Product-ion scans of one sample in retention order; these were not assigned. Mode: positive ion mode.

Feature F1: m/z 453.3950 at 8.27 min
Mass | Abundance
---: | ---:
107.087 | 700
137.126 | 900
142.959 | 800
181.012 | 633
207.018 | 767
273.101 | 1000
283.241 | 633
311.237 | 934
312.306 | 666
313.795 | 583
314.995 | 517
333.654 | 666
381.332 | 633
382.325 | 617
387.133 | 750
391.330 | 517
426.042 | 683
450.339 | 733
451.197 | 583
451.315 | 583
451.343 | 717
451.806 | 850

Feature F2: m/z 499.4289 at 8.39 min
Mass | Abundance
---: | ---:
105.070 | 754
184.965 | 754
185.051 | 894
213.107 | 684
215.049 | 614
226.950 | 666
235.166 | 737
252.810 | 544
311.294 | 719
315.296 | 579
316.010 | 579
365.886 | 544
382.289 | 982
430.255 | 579
451.405 | 807
453.187 | 737
465.260 | 1000
465.346 | 666
466.369 | 772
496.365 | 666
497.372 | 632
497.550 | 666

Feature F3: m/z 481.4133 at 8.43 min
Mass | Abundance
---: | ---:
121.038 | 655
134.910 | 491
181.120 | 927
241.068 | 400
297.256 | 655
299.232 | 1000
354.022 | 873
365.052 | 672
371.694 | 854
378.958 | 491
411.145 | 745
415.279 | 600
421.891 | 546
423.893 | 691
425.008 | 473
425.098 | 400
477.391 | 400
478.322 | 764
479.267 | 600
479.332 | 945
479.383 | 709
481.408 | 745

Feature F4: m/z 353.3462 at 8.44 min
Mass | Abundance
---: | ---:
97.047 | 436
125.127 | 530
147.079 | 376
150.123 | 359
157.885 | 325
185.043 | 316
201.939 | 333
225.214 | 359
279.040 | 427
287.970 | 350
295.276 | 419
308.005 | 325
311.118 | 359
313.283 | 325
322.685 | 367
329.047 | 316
331.300 | 1000
331.368 | 325
331.912 | 299
332.304 | 393
333.288 | 359
351.193 | 401

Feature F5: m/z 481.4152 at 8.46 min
Mass | Abundance
---: | ---:
109.104 | 534
127.981 | 219
170.963 | 671
223.129 | 630
264.103 | 425
283.147 | 466
350.269 | 616
397.214 | 342
398.337 | 479
405.831 | 698
416.318 | 644
420.821 | 397
441.205 | 315
447.800 | 507
461.113 | 712
462.255 | 507
466.359 | 329
478.383 | 1000
479.362 | 425
479.393 | 821
479.445 | 562

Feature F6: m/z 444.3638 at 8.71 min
Mass | Abundance
---: | ---:
135.002 | 762
150.140 | 587
191.107 | 476
259.079 | 873
309.078 | 429
314.995 | 524
316.183 | 524
317.082 | 572
341.196 | 492
347.288 | 524
387.055 | 397
388.846 | 508
419.247 | 429
425.316 | 429
425.377 | 714
433.298 | 1000
438.250 | 365
439.134 | 445
441.251 | 556
441.331 | 698
441.473 | 508
442.309 | 619

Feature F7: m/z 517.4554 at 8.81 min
Mass | Abundance
---: | ---:
181.122 | 355
183.964 | 290
212.749 | 234
244.989 | 505
260.149 | 402
261.152 | 486
270.975 | 477
315.001 | 1000
341.015 | 421
347.169 | 458
379.919 | 252
383.285 | 290
388.288 | 523
392.973 | 308
398.241 | 336
432.921 | 252
474.191 | 467
490.489 | 336
503.407 | 271
506.452 | 187
514.411 | 355
515.366 | 542

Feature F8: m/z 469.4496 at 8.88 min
Mass | Abundance
---: | ---:
135.005 | 545
176.992 | 651
188.858 | 651
204.008 | 970
259.239 | 727
284.183 | 636
316.395 | 500
331.300 | 515
338.946 | 606
340.880 | 500
346.288 | 667
359.009 | 621
369.859 | 1000
381.018 | 757
403.250 | 591
406.144 | 545
426.149 | 697
462.242 | 682
465.435 | 576
467.321 | 788
467.335 | 909
467.559 | 591

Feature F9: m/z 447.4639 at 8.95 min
Mass | Abundance
---: | ---:
113.130 | 165
127.156 | 266
129.986 | 169
141.160 | 186
142.161 | 203
155.186 | 165
157.121 | 165
193.148 | 190
197.224 | 181
197.233 | 291
213.218 | 207
232.160 | 173
244.980 | 181
255.267 | 738
256.265 | 215
292.932 | 194
309.989 | 177
312.981 | 173
313.309 | 1000
314.310 | 304
381.302 | 405
444.854 | 194

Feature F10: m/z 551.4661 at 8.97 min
Mass | Abundance
---: | ---:
107.087 | 269
225.194 | 281
244.893 | 288
263.241 | 525
280.264 | 1000
282.288 | 263
295.157 | 288
297.265 | 300
298.272 | 325
314.272 | 450
315.279 | 319
460.042 | 269
465.256 | 281
482.252 | 250
494.204 | 269
517.464 | 281
519.494 | 250
534.486 | 362
535.489 | 513
548.589 | 263
549.348 | 288
549.465 | 256

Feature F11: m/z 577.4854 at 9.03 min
Mass | Abundance
---: | ---:
129.988 | 513
132.984 | 434
161.099 | 579
227.193 | 579
270.980 | 645
271.217 | 474
276.271 | 408
315.006 | 802
341.262 | 513
359.031 | 461
359.057 | 777
372.831 | 500
374.881 | 461
432.855 | 474
442.933 | 408
443.310 | 421
557.315 | 526
561.325 | 447
561.410 | 618
574.347 | 697
574.414 | 513
575.386 | 1000

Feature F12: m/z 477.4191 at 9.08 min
Mass | Abundance
---: | ---:
135.004 | 1000
135.060 | 246
160.958 | 164
203.001 | 655
226.956 | 754
239.147 | 672
270.980 | 738
286.951 | 623
289.143 | 689
291.989 | 475
295.933 | 574
311.185 | 557
343.918 | 361
351.193 | 607
361.301 | 443
408.880 | 492
434.082 | 689
474.374 | 377
475.180 | 492
475.215 | 607
475.371 | 689
475.497 | 180

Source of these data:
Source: Homo sapiens
Acquired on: maXis
Sample: material: skin swab; clinical group: healthy; extract: ethanol-water (1:1); method: electrospray ionization (positive), C18 reverse phase, maXis Impact
Dataset: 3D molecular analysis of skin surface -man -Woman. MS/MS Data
